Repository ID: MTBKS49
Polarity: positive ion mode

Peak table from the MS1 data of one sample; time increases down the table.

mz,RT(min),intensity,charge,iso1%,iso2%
177.056,10.90,5.5e1,-,-,-
142.990,10.90,4.5e1,-,-,-
140.994,10.91,8.8e1,-,-,-
397.380,10.92,4.9e1,-,-,-
186.980,10.98,7.6e1,-,-,-
113.014,10.99,3.8e1,-,-,-
124.963,10.99,3.4e1,-,-,-
140.996,11.02,8.2e1,-,-,-
145.955,11.04,1.1e2,-,-,-
391.279,11.04,3.8e1,-,-,-
113.964,11.04,3.7e1,-,-,-
672.310,11.06,8.2e1,-,-,-
243.882,11.07,8.9e1,-,-,-
147.934,11.08,1.0e2,-,-,-
673.294,11.09,7.8e1,-,-,-
141.958,11.10,3.8e1,-,-,-
139.988,11.11,8.4e1,-,-,-
689.309,11.11,3.5e1,-,-,-
245.879,11.12,3.4e1,-,-,-
478.287,11.15,5.9e1,-,-,-
141.984,11.15,4.3e1,-,-,-
705.321,11.15,3.5e1,-,-,-
142.992,11.16,3.5e1,-,-,-
672.310,11.19,7.0e1,-,-,-
140.994,11.20,9.5e1,-,-,-
478.292,11.20,7.2e1,-,-,-
457.679,11.21,4.2e1,-,-,-
141.981,11.21,3.6e1,-,-,-
100.957,11.23,3.7e1,-,-,-
520.339,11.25,9.3e1,-,-,-
408.258,11.26,3.5e1,-,-,-
178.992,11.26,3.4e1,-,-,-
135.972,11.26,3.5e1,-,-,-
391.276,11.27,3.6e1,-,-,-
100.961,11.33,3.6e1,-,-,-
705.301,11.36,3.9e1,-,-,-
673.303,11.37,5.3e1,-,-,-
527.334,11.38,4.2e1,-,-,-
673.294,11.40,6.0e1,-,-,-
140.952,11.40,5.8e1,-,-,-
529.345,11.40,3.6e1,-,-,-
140.995,11.41,9.1e1,-,-,-
245.881,11.41,4.6e1,-,-,-
141.983,11.41,4.2e1,-,-,-
928.504,11.42,4.4e1,-,-,-
100.957,11.43,3.5e1,-,-,-
701.318,11.44,6.5e1,1,64,-
669.293,11.44,4.3e1,-,-,-
398.384,11.46,3.7e1,-,-,-
114.958,11.50,4.3e1,-,-,-
673.324,11.50,3.6e1,-,-,-
140.989,11.51,1.0e2,-,-,-
141.983,11.51,3.7e1,-,-,-
700.303,11.52,4.7e1,-,-,-
928.502,11.53,3.7e1,-,-,-
149.022,11.53,4.2e1,-,-,-
520.234,11.53,4.1e1,-,-,-
478.297,11.55,4.2e1,-,-,-
101.966,11.56,7.2e1,-,-,-
154.967,11.57,5.7e1,-,-,-
614.416,11.57,4.3e1,-,-,-
139.988,11.59,7.9e1,-,-,-
701.311,11.59,6.4e1,-,-,-
245.879,11.60,4.7e1,-,-,-
125.964,11.60,3.5e1,-,-,-
397.381,11.62,9.8e1,-,-,-
425.695,11.62,4.7e1,-,-,-
599.408,11.62,3.6e1,-,-,-
478.288,11.63,4.5e1,-,-,-
140.991,11.64,9.4e1,-,-,-
642.443,11.64,4.8e1,-,-,-
511.228,11.65,8.5e1,-,-,-
512.231,11.65,5.1e1,2,54,-
138.980,11.67,1.5e2,-,-,-
641.441,11.67,9.4e1,-,-,-
425.191,11.67,8.4e1,-,-,-
520.346,11.67,4.7e1,1,49,-
142.990,11.67,4.5e1,-,-,-
641.437,11.68,9.3e1,-,-,-
511.727,11.68,5.0e1,-,-,-
425.690,11.70,4.0e1,-,-,-
100.011,11.71,1.4e2,-,-,-
141.982,11.71,4.4e1,-,-,-
101.507,11.72,1.0e2,-,-,-
511.729,11.72,4.7e1,-,-,-
140.995,11.73,8.6e1,-,-,-
631.420,11.73,5.9e1,-,-,-
642.448,11.74,4.2e1,-,-,-
425.195,11.76,7.3e1,-,-,-
245.882,11.76,5.5e1,-,-,-
643.444,11.76,3.4e1,-,-,-
140.953,11.77,5.4e1,-,-,-
701.318,11.79,5.5e1,-,-,-
700.309,11.79,3.8e1,-,-,-
137.968,11.81,3.5e1,-,-,-
142.989,11.82,3.8e1,-,-,-
100.960,11.84,3.7e1,-,-,-
141.983,11.85,4.3e1,-,-,-
641.441,11.86,8.3e1,-,-,-
454.293,11.87,8.1e1,-,-,-
877.401,11.89,3.5e1,-,-,-
483.260,11.90,8.5e1,1,40,-
140.952,11.90,4.7e1,-,-,-
797.446,11.91,8.1e1,-,-,-
599.427,11.91,7.4e1,-,-,-
186.981,11.91,7.1e1,-,-,-
731.400,11.91,4.2e1,1,42,-
469.279,11.91,3.7e1,-,-,-
501.361,11.91,3.6e1,-,-,-
496.340,11.92,1.4e2,1,34,-
417.186,11.92,9.7e1,2,53,-
349.132,11.92,5.7e1,-,-,-
277.179,11.92,5.1e1,-,-,-
428.205,11.92,4.7e1,-,-,-
703.301,11.92,4.4e1,-,-,-
813.418,11.92,4.2e1,-,-,-
427.206,11.92,7.5e1,2,61,-
792.485,11.92,5.2e1,-,-,-
113.016,11.92,4.4e1,-,-,-
775.467,11.93,1.2e2,-,-,-
142.991,11.94,5.0e1,-,-,-
426.193,11.94,4.4e1,-,-,-
776.467,11.96,7.0e1,-,-,-
798.451,11.97,4.1e1,-,-,-
659.399,11.97,4.1e1,-,-,-
101.009,11.98,9.1e1,-,-,-
522.249,11.98,5.6e1,-,-,-
277.182,11.98,4.7e1,-,-,-
615.417,12.00,9.4e1,-,-,-
186.980,12.02,5.3e1,-,-,-
137.965,12.02,3.5e1,-,-,-
615.421,12.02,9.4e1,-,-,-
689.285,12.03,5.8e1,-,-,-
140.951,12.03,4.9e1,-,-,-
349.127,12.03,4.3e1,1,31,-
501.349,12.03,4.1e1,-,-,-
454.296,12.04,6.4e1,-,-,-
140.989,12.05,1.1e2,-,-,-
849.456,12.06,4.3e1,-,-,-
641.442,12.07,9.0e1,-,-,-
629.408,12.07,4.0e1,-,-,-
813.429,12.07,3.7e1,-,-,-
149.933,12.08,8.7e1,-,-,-
595.406,12.08,4.8e1,-,-,-
642.446,12.09,4.4e1,-,-,-
141.985,12.09,3.6e1,-,-,-
140.997,12.10,7.2e1,-,-,-
425.194,12.10,6.7e1,-,-,-
731.414,12.10,3.9e1,-,-,-
623.425,12.10,3.5e1,-,-,-
511.227,12.12,5.8e1,-,-,-
757.460,12.12,3.7e1,1,70,-
775.456,12.13,1.0e2,-,-,-
599.422,12.13,7.7e1,-,-,-
522.253,12.13,6.7e1,-,-,-
133.976,12.13,5.4e1,-,-,-
655.276,12.13,4.6e1,-,-,-
454.293,12.13,6.5e1,-,-,-
243.884,12.14,1.0e2,-,-,-
522.748,12.14,3.5e1,-,-,-
674.223,12.15,9.6e1,-,-,-
722.229,12.15,4.4e1,-,-,-
641.266,12.15,4.2e1,-,-,-
693.234,12.15,3.6e1,-,-,-
140.995,12.16,7.8e1,-,-,-
669.258,12.16,6.5e1,-,-,-
685.253,12.16,3.8e1,-,-,-
140.950,12.16,3.6e1,-,-,-
637.270,12.17,9.8e1,1,51,-
709.231,12.17,4.5e1,-,-,-
653.252,12.17,3.9e1,-,-,-
708.225,12.17,3.6e1,-,-,-
776.469,12.18,5.8e1,1,33,-
627.459,12.18,4.1e1,1,48,-
600.433,12.18,3.9e1,-,-,-
100.958,12.18,3.6e1,-,-,-
676.231,12.19,6.8e1,-,-,-
483.255,12.19,5.5e1,-,-,-
677.243,12.19,5.0e1,-,-,-
469.275,12.19,4.1e1,-,-,-
149.935,12.19,7.7e1,-,-,-
186.982,12.20,6.5e1,-,-,-
690.223,12.20,6.3e1,-,-,-
701.269,12.20,5.3e1,-,-,-
671.277,12.20,4.6e1,1,67,-
707.227,12.21,6.9e1,-,-,-
522.249,12.21,6.3e1,-,-,-
655.266,12.21,4.6e1,-,-,-
709.236,12.21,4.0e1,-,-,-
757.451,12.21,3.5e1,-,-,-
111.520,12.22,6.4e1,-,-,-
721.224,12.23,7.4e1,-,-,-
660.233,12.23,5.1e1,-,-,-
113.016,12.23,3.5e1,-,-,-
849.449,12.24,4.6e1,-,-,-
522.745,12.24,3.6e1,-,-,-
469.282,12.24,3.5e1,-,-,-
689.249,12.24,9.6e1,-,-,-
145.956,12.24,9.2e1,-,-,-
639.264,12.24,5.4e1,-,-,-
523.253,12.24,4.2e1,-,-,-
723.220,12.24,4.1e1,-,-,-
599.434,12.25,7.3e1,-,-,-
397.385,12.25,7.2e1,-,-,-
245.879,12.25,5.4e1,-,-,-
149.934,12.26,9.5e1,-,-,-
277.178,12.26,4.0e1,-,-,-
631.422,12.27,5.2e1,-,-,-
616.418,12.27,4.7e1,-,-,-
842.542,12.28,3.6e1,-,-,-
114.958,12.28,3.6e1,-,-,-
687.273,12.29,6.2e1,-,-,-
703.284,12.29,5.9e1,-,-,-
497.339,12.29,3.5e1,-,-,-
703.271,12.30,5.8e1,-,-,-
483.262,12.30,5.7e1,-,-,-
428.210,12.30,3.4e1,-,-,-
140.995,12.30,1.1e2,-,-,-
691.232,12.30,6.7e1,-,-,-
627.443,12.30,5.7e1,-,-,-
425.192,12.30,4.5e1,-,-,-
792.491,12.30,3.7e1,-,-,-
677.237,12.30,3.5e1,-,-,-
417.188,12.31,8.0e1,2,46,-
797.437,12.31,5.4e1,-,-,-
349.137,12.31,4.8e1,-,-,-
615.419,12.32,9.1e1,-,-,-
879.414,12.32,3.9e1,-,-,-
141.981,12.32,3.8e1,-,-,-
245.883,12.34,4.5e1,-,-,-
646.448,12.35,4.5e1,-,-,-
692.226,12.35,3.6e1,-,-,-
426.194,12.35,3.5e1,-,-,-
701.253,12.35,3.8e1,-,-,-
690.229,12.36,5.2e1,-,-,-
205.086,12.36,4.7e1,-,-,-
301.141,12.36,3.5e1,-,-,-
847.480,12.37,7.4e1,-,-,-
397.379,12.37,4.1e1,-,-,-
641.273,12.38,4.2e1,-,-,-
671.274,12.39,5.7e1,-,-,-
640.282,12.39,5.6e1,-,-,-
883.416,12.39,3.9e1,1,60,-
279.161,12.40,8.1e1,-,-,-
631.420,12.40,6.6e1,-,-,-
881.431,12.40,4.8e1,-,-,-
442.205,12.41,9.9e1,2,48,-
848.484,12.41,3.7e1,-,-,-
638.276,12.41,1.2e2,-,-,-
842.525,12.41,5.8e1,1,72,-
443.211,12.41,3.6e1,-,-,-
536.246,12.41,3.5e1,-,-,-
276.054,12.42,8.0e1,-,-,-
646.437,12.42,5.2e1,-,-,-
278.047,12.42,4.8e1,-,-,-
690.241,12.42,4.6e1,-,-,-
623.426,12.42,4.2e1,-,-,-
656.286,12.42,3.9e1,-,-,-
863.471,12.42,3.7e1,-,-,-
527.241,12.43,8.4e1,2,54,-
775.458,12.43,5.7e1,-,-,-
757.450,12.43,5.4e1,-,-,-
142.992,12.43,4.5e1,-,-,-
598.417,12.43,3.5e1,-,-,-
757.462,12.44,5.6e1,-,-,-
655.278,12.44,5.3e1,-,-,-
669.259,12.44,5.2e1,-,-,-
703.261,12.44,4.4e1,-,-,-
672.284,12.44,4.3e1,-,-,-
381.078,12.44,3.8e1,-,-,-
112.516,12.44,3.5e1,-,-,-
639.281,12.45,1.2e2,-,-,-
140.952,12.45,3.6e1,-,-,-
595.405,12.46,7.7e1,-,-,-
528.241,12.46,5.6e1,-,-,-
881.417,12.46,5.3e1,-,-,-
687.260,12.46,3.8e1,-,-,-
515.338,12.46,6.6e1,-,-,-
615.415,12.46,5.5e1,-,-,-
639.285,12.47,1.0e2,-,-,-
641.442,12.47,1.0e2,-,-,-
691.225,12.47,5.9e1,-,-,-
660.223,12.47,5.0e1,-,-,-
409.267,12.47,4.1e1,-,-,-
721.233,12.48,6.4e1,-,-,-
285.168,12.48,3.7e1,-,-,-
425.198,12.48,3.6e1,-,-,-
685.251,12.48,3.5e1,-,-,-
186.982,12.49,6.5e1,-,-,-
656.274,12.49,3.7e1,-,-,-
659.227,12.50,1.1e2,-,-,-
243.886,12.50,9.9e1,-,-,-
646.447,12.50,5.0e1,-,-,-
100.959,12.50,3.8e1,-,-,-
691.236,12.51,7.0e1,-,-,-
709.226,12.51,3.7e1,-,-,-
223.986,12.51,3.6e1,-,-,-
614.420,12.52,8.2e1,-,-,-
443.206,12.52,3.7e1,-,-,-
615.424,12.53,6.8e1,-,-,-
441.707,12.55,7.5e1,-,-,-
442.707,12.55,3.9e1,-,-,-
219.991,12.57,4.5e1,-,-,-
284.910,12.57,3.5e1,-,-,-
848.488,12.57,3.4e1,-,-,-
478.713,12.58,4.5e1,-,-,-
529.244,12.58,3.8e1,-,-,-
631.414,12.60,5.6e1,-,-,-
479.204,12.60,5.0e1,-,-,-
489.348,12.60,3.5e1,-,-,-
141.984,12.61,3.6e1,-,-,-
279.158,12.62,8.5e1,-,-,-
642.450,12.62,4.3e1,-,-,-
671.286,12.63,4.3e1,-,-,-
843.524,12.63,3.7e1,-,-,-
142.989,12.64,4.5e1,-,-,-
285.173,12.65,3.9e1,-,-,-
847.478,12.66,7.2e1,1,48,-
731.399,12.68,1.1e2,1,51,-
557.387,12.68,8.7e1,-,-,-
483.259,12.68,5.3e1,-,-,-
881.432,12.68,5.2e1,-,-,-
515.337,12.68,4.4e1,-,-,-
383.162,12.68,1.2e2,-,-,-
469.278,12.68,9.7e1,-,-,-
547.361,12.68,8.4e1,-,-,-
726.448,12.68,6.3e1,-,-,-
384.163,12.68,6.0e1,2,40,-
478.710,12.68,4.7e1,-,-,-
691.409,12.68,4.5e1,-,-,-
442.711,12.68,4.4e1,-,-,-
186.984,12.69,5.9e1,-,-,-
824.520,12.70,1.0e2,-,-,-
631.421,12.70,6.3e1,-,-,-
623.426,12.70,4.8e1,1,45,-
640.286,12.70,4.6e1,-,-,-
881.447,12.70,4.4e1,-,-,-
804.352,12.70,4.2e1,-,-,-
616.417,12.70,4.2e1,-,-,-
223.988,12.70,3.9e1,-,-,-
731.402,12.71,1.1e2,1,50,-
140.995,12.72,7.8e1,-,-,-
381.157,12.72,5.2e1,-,-,-
727.450,12.72,4.7e1,-,-,-
433.199,12.73,1.5e2,-,-,-
627.431,12.73,1.3e2,-,-,-
478.206,12.73,1.2e2,-,-,-
831.458,12.73,5.9e1,-,-,-
740.455,12.73,5.2e1,-,-,-
824.517,12.74,1.3e2,-,-,-
657.291,12.74,1.0e2,-,-,-
838.529,12.74,5.8e1,-,-,-
656.294,12.74,5.5e1,-,-,-
629.414,12.74,4.1e1,-,-,-
901.395,12.74,3.5e1,-,-,-
731.398,12.74,1.1e2,-,-,-
391.279,12.74,4.6e1,-,-,-
811.343,12.74,4.4e1,-,-,-
383.666,12.74,3.6e1,-,-,-
907.552,12.74,3.6e1,-,-,-
557.385,12.75,8.4e1,-,-,-
845.444,12.75,7.1e1,1,45,-
628.433,12.75,5.1e1,-,-,-
409.272,12.76,9.7e1,-,-,-
433.699,12.76,7.2e1,-,-,-
483.262,12.76,6.1e1,-,-,-
461.326,12.76,5.8e1,-,-,-
674.292,12.76,4.6e1,-,-,-
598.418,12.76,3.8e1,-,-,-
595.402,12.77,1.5e2,1,43,-
825.527,12.77,6.8e1,-,-,-
863.427,12.77,6.2e1,-,-,-
758.455,12.77,4.4e1,-,-,-
139.988,12.78,6.7e1,-,-,-
671.279,12.78,5.5e1,-,-,-
596.401,12.78,4.7e1,-,-,-
140.968,12.78,3.7e1,-,-,-
642.456,12.78,3.5e1,-,-,-
177.054,12.79,6.5e1,-,-,-
408.266,12.79,6.2e1,-,-,-
245.883,12.79,5.4e1,-,-,-
142.990,12.79,4.3e1,-,-,-
687.287,12.79,4.4e1,-,-,-
826.507,12.79,4.4e1,-,-,-
672.276,12.79,4.0e1,-,-,-
909.425,12.80,3.6e1,-,-,-
775.461,12.81,6.1e1,-,-,-
100.961,12.81,3.5e1,-,-,-
658.297,12.82,7.1e1,-,-,-
741.455,12.82,4.4e1,-,-,-
674.303,12.82,3.9e1,-,-,-
833.467,12.83,6.9e1,-,-,-
141.984,12.83,3.5e1,-,-,-
828.509,12.84,6.1e1,-,-,-
528.242,12.84,3.7e1,-,-,-
689.286,12.85,5.7e1,-,-,-
677.382,12.85,4.3e1,-,-,-
479.208,12.85,6.7e1,-,-,-
543.370,12.85,3.5e1,-,-,-
427.209,12.85,3.5e1,-,-,-
